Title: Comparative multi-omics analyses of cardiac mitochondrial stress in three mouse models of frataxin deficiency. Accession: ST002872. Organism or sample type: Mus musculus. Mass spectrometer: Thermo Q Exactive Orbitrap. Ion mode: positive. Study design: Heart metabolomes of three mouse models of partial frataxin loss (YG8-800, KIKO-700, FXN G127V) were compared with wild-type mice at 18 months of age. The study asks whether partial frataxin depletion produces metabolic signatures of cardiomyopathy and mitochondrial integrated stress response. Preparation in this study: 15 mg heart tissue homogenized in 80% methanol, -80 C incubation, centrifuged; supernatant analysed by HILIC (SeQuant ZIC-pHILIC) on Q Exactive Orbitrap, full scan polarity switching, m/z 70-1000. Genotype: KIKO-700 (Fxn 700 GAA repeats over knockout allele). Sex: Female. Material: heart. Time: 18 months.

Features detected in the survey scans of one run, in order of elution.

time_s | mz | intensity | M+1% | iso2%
867 | 164.921 | 8.0e4 | - | -
867 | 262.897 | 5.0e4 | - | -
867 | 336.140 | 4.0e4 | - | -
867 | 768.081 | 3.2e4 | - | -
867 | 347.229 | 3.2e4 | - | -
869 | 368.041 | 2.2e5 | 9 | -
869 | 746.099 | 1.3e5 | 29 | -
869 | 390.023 | 6.6e4 | - | -
869 | 385.068 | 3.4e4 | - | -
870 | 200.092 | 2.8e4 | - | -
871 | 142.939 | 2.3e5 | - | -
871 | 183.965 | 2.0e5 | - | -
873 | 262.888 | 1.1e5 | - | -
873 | 137.983 | 7.1e4 | - | -
873 | 257.933 | 4.8e4 | - | -
873 | 244.024 | 4.0e4 | - | -
873 | 133.028 | 3.4e4 | - | -
873 | 252.977 | 3.3e4 | - | -
874 | 316.952 | 4.0e4 | - | -
874 | 444.032 | 3.5e4 | - | -
874 | 356.076 | 3.5e4 | - | -
875 | 355.057 | 2.7e5 | - | -
875 | 479.961 | 9.3e4 | - | -
875 | 320.020 | 9.3e4 | - | -
875 | 260.001 | 7.5e4 | - | -
875 | 675.054 | 4.6e4 | - | -
877 | 204.033 | 1.4e5 | - | -
877 | 697.036 | 3.1e4 | - | -
878 | 158.621 | 1.2e5 | - | -
879 | 606.085 | 6.2e4 | - | -
881 | 381.994 | 6.4e4 | - | -
882 | 115.087 | 1.9e5 | - | -
883 | 133.097 | 4.1e5 | 6 | -
883 | 689.122 | 3.4e4 | - | -
885 | 189.135 | 2.2e5 | 8 | -
886 | 372.216 | 2.8e4 | - | -
887 | 203.150 | 5.2e4 | - | -
889 | 183.110 | 3.2e4 | - | -
889 | 205.093 | 3.0e4 | - | -
890 | 290.207 | 1.0e5 | - | -
890 | 240.925 | 4.6e4 | - | -
891 | 183.975 | 1.2e5 | - | -
891 | 262.907 | 1.0e5 | - | -
891 | 260.011 | 5.0e4 | - | -
891 | 297.917 | 4.3e4 | - | -
891 | 356.059 | 2.8e4 | - | -
893 | 259.961 | 6.6e4 | - | -
893 | 263.028 | 4.6e4 | - | -
901 | 123.594 | 4.7e4 | - | -
901 | 246.193 | 3.4e4 | - | -
902 | 163.108 | 4.2e4 | - | -
902 | 360.069 | 4.1e4 | - | -
902 | 258.980 | 3.8e4 | - | -
902 | 313.034 | 2.9e4 | - | -
904 | 268.163 | 1.0e5 | - | -
904 | 316.051 | 1.0e5 | - | -
904 | 247.179 | 5.6e4 | - | -
904 | 356.957 | 4.3e4 | - | -
904 | 354.008 | 3.6e4 | - | -
904 | 297.057 | 3.4e4 | - | -
904 | 275.025 | 3.2e4 | - | -
905 | 236.998 | 3.0e5 | 8 | -
905 | 260.172 | 4.9e4 | - | -
906 | 328.057 | 7.5e4 | - | -
908 | 306.076 | 2.1e5 | 10 | -
908 | 297.007 | 4.7e4 | - | -
908 | 246.171 | 3.6e4 | - | -
914 | 114.070 | 2.8e4 | - | -
917 | 424.102 | 2.4e5 | 16 | -
917 | 486.064 | 1.2e5 | 18 | -
917 | 446.084 | 6.7e4 | - | -
918 | 508.046 | 3.9e4 | - | -
918 | 243.983 | 3.1e4 | - | -
921 | 487.214 | 4.7e4 | - | -
924 | 166.052 | 5.2e4 | - | -
929 | 325.161 | 1.1e5 | 14 | -
929 | 159.611 | 8.7e4 | - | -
929 | 340.019 | 2.8e4 | - | -
931 | 347.143 | 2.8e4 | - | -
932 | 114.070 | 2.7e4 | - | -
935 | 134.071 | 5.6e4 | - | -
940 | 114.070 | 2.9e4 | - | -
941 | 147.104 | 4.0e4 | - | -
941 | 385.029 | 2.9e4 | - | -
943 | 147.106 | 1.0e5 | - | -
943 | 117.102 | 6.1e4 | - | -
943 | 174.124 | 5.3e4 | - | -
944 | 189.135 | 1.7e5 | - | -
944 | 147.118 | 1.1e5 | - | -
944 | 147.119 | 1.1e5 | - | -
944 | 245.081 | 5.3e4 | - | -
944 | 103.131 | 2.9e4 | - | -
945 | 229.103 | 8.6e4 | - | -
947 | 358.201 | 3.8e5 | 14 | -
947 | 128.071 | 2.1e5 | - | -
947 | 215.223 | 1.1e5 | - | -
947 | 102.091 | 9.2e4 | - | -
947 | 327.080 | 8.5e4 | - | -
947 | 99.092 | 5.2e4 | - | -
947 | 340.190 | 3.9e4 | - | -
